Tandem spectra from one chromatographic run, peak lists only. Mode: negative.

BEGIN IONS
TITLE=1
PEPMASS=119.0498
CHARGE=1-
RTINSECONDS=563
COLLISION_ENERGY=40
61.9878 75
68.9950 9
73.0957 9
109.0985 8
119.0505 100
END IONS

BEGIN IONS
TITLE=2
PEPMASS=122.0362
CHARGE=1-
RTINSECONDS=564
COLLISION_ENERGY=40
61.9882 100
76.5646 56
83.7691 45
122.0362 74
END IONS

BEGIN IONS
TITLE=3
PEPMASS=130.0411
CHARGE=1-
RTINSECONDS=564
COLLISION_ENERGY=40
61.9877 100
78.9453 3
125.0775 3
130.0412 5
END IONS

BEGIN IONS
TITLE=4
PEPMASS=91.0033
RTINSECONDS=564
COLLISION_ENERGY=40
52.3151 96
52.3979 100
55.6011 88
57.0583 93
END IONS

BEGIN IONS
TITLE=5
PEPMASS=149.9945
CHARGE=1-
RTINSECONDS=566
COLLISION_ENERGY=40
57.3075 72
60.0521 72
71.4838 80
82.9537 100
123.9896 86
END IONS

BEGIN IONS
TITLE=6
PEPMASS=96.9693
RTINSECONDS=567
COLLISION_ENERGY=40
78.9585 100
96.9691 16
END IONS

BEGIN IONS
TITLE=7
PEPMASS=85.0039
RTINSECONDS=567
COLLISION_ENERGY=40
57.9929 6
64.6562 2
71.2810 2
85.0039 100
END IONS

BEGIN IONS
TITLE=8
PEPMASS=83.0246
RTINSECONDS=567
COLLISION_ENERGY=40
68.0010 1
83.0247 100
END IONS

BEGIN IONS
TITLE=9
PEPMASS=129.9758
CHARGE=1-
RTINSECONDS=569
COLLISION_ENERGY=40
58.0719 2
61.9877 100
65.0137 6
END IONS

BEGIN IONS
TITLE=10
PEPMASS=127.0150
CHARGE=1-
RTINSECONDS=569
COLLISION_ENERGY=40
82.9891 56
85.0404 53
127.0155 100
END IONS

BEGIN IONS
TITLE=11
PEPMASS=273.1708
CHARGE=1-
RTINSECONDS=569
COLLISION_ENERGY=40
61.0374 24
192.9967 100
193.0506 47
273.1722 38
END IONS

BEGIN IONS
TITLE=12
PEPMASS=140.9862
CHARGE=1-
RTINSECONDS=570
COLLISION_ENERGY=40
52.1117 81
54.8860 79
57.2180 78
82.9537 100
83.0669 82
END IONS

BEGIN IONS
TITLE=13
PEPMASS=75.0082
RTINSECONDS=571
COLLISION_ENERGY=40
71.1639 4
75.0082 100
END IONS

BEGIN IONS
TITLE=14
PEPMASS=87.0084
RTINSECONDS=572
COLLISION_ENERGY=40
51.5432 7
52.3711 6
52.3738 8
58.6398 8
60.3382 7
66.1788 7
69.0458 7
78.7324 7
81.7250 7
87.0084 100
END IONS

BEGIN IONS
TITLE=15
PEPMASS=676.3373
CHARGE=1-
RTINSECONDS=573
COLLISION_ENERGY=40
63.9757 4
77.0531 4
79.9568 26
80.9644 6
104.0658 3
106.9808 15
124.0078 17
173.1732 4
349.6588 4
514.2847 20
676.3345 100
END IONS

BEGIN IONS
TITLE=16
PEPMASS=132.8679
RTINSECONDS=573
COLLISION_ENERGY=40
82.0645 2
96.9694 5
114.0260 2
132.8681 100
END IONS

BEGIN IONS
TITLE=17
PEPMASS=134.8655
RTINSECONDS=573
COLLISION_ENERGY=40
58.0340 2
134.8655 100
END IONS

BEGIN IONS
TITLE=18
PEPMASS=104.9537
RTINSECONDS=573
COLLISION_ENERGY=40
50.0540 78
76.9585 100
77.9524 75
END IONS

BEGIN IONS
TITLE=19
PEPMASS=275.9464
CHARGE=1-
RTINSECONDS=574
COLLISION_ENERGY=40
79.9570 10
180.9668 100
195.9902 19
223.2555 9
255.9754 10
END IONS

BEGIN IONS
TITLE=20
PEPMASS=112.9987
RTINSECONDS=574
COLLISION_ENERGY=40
68.9952 100
84.9904 2
END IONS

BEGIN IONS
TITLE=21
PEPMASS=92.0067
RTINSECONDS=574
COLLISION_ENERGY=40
64.0163 1
64.0850 2
65.0139 100
END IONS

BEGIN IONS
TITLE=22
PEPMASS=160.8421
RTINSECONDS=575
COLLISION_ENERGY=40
59.0134 4
71.0133 7
73.0292 7
73.0603 3
103.9889 3
104.9866 5
110.0889 4
132.9810 8
160.8422 100
END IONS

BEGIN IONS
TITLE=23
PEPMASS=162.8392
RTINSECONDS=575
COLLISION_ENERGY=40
50.7529 5
59.2058 5
90.4394 4
107.1861 5
111.3106 4
115.5404 5
118.9929 48
121.0515 10
121.5100 5
162.8389 100
END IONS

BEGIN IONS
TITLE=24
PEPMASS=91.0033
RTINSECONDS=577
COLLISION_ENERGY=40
52.9599 44
65.0139 100
65.5898 44
72.7244 48
END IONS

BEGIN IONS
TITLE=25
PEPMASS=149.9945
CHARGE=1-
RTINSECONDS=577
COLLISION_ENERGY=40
65.9982 9
77.5732 8
88.2269 8
106.0405 10
106.0660 100
END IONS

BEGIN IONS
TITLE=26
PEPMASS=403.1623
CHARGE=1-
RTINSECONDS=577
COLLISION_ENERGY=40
60.9777 45
73.0654 100
86.0076 45
242.0952 54
287.1412 63
291.9448 57
403.1641 71
END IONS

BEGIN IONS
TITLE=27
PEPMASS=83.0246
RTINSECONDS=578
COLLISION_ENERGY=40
66.9585 1
68.0011 1
83.0247 100
END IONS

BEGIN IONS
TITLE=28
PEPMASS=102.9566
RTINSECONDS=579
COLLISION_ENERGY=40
59.0132 100
61.9877 15
67.1010 10
69.0774 9
74.9615 40
96.0616 10
END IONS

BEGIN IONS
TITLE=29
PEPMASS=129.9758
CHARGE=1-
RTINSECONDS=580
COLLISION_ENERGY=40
61.9878 100
65.0140 9
89.0142 4
94.0440 2
103.9541 2
END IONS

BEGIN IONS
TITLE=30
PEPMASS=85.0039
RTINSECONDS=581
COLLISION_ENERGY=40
57.9926 6
76.9573 1
85.0039 100
END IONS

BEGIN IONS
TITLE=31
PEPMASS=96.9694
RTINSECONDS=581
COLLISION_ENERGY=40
78.9585 100
96.9694 15
END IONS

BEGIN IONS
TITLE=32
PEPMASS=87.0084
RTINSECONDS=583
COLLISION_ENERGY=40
54.3370 8
73.5296 7
87.0083 100
END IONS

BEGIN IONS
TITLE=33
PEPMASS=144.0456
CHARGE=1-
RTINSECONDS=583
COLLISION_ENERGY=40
116.0508 2
144.0460 100
END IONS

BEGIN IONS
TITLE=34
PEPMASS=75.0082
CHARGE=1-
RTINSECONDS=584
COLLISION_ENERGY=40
56.1104 4
75.0082 100
END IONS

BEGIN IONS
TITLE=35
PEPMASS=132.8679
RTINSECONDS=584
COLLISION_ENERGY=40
65.0140 3
78.9588 4
91.0294 2
96.9696 8
132.8681 100
END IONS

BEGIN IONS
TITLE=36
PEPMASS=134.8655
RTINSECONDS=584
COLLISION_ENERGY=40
58.0822 2
66.0346 2
79.1064 3
134.8656 100
END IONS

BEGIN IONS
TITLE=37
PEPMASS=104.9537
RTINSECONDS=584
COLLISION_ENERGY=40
55.1940 85
77.9961 85
90.6282 100
92.0790 90
END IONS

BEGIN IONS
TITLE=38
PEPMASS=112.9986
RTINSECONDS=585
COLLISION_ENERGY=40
68.9952 100
84.9904 2
END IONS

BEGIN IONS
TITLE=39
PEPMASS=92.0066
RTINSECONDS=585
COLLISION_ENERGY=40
50.0027 1
65.0139 100
END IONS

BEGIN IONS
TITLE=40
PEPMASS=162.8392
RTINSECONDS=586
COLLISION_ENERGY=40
118.9931 60
121.0519 14
142.9934 7
162.8391 100
END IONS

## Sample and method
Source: Canis lupus familiaris
Instrument: Thermo Q Exactive Orbitrap
Material: serum
This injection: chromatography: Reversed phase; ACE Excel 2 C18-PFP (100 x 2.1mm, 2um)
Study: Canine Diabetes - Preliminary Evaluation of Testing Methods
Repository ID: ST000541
